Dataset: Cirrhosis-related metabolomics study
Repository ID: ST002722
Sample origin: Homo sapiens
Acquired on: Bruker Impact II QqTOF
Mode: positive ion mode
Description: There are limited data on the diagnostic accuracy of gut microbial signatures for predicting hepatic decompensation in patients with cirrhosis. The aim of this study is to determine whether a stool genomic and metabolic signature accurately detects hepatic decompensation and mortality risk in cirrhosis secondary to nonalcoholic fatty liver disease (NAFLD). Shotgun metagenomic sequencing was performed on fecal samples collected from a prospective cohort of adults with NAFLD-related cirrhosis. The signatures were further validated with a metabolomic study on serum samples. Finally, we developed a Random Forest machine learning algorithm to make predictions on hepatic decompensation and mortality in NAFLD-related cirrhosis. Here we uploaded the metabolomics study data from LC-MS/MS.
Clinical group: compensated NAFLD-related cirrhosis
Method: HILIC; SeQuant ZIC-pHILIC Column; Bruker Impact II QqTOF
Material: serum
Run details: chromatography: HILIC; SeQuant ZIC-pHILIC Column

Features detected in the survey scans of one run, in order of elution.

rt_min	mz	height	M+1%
4.77	602.345	1.0e3	-
4.77	958.626	7.5e2	-
4.77	484.372	6.3e2	-
4.77	784.551	6.2e2	79
4.77	799.565	4.7e2	-
4.82	220.123	2.2e3	-
4.82	642.161	2.0e3	63
4.82	931.599	1.6e3	-
4.82	459.258	1.1e3	-
4.82	709.499	8.6e2	-
4.82	692.497	8.2e2	-
4.82	684.992	5.2e2	-
4.87	220.125	2.2e3	-
4.87	191.170	1.7e3	-
4.87	193.112	1.3e3	-
4.87	934.623	1.2e3	-
4.87	437.272	9.8e2	-
4.87	609.407	8.8e2	-
4.87	167.075	8.5e2	-
4.87	562.362	7.7e2	-
4.87	812.380	7.0e2	-
4.87	838.996	5.1e2	-
4.87	772.222	4.4e2	201
4.92	932.607	1.6e3	-
4.92	97.105	1.0e3	-
4.92	149.065	9.5e2	-
4.92	586.360	8.2e2	-
4.92	758.532	8.0e2	-
4.92	142.092	7.3e2	-
4.92	136.044	6.2e2	-
4.92	742.725	5.9e2	-
4.92	792.226	5.2e2	-
4.96	125.101	2.1e3	-
4.96	954.593	1.5e3	54
4.96	411.258	1.3e3	-
4.96	160.102	1.3e3	-
4.96	560.339	1.1e3	-
4.96	704.834	6.9e2	-
4.96	812.968	6.9e2	-
4.96	697.484	6.6e2	-
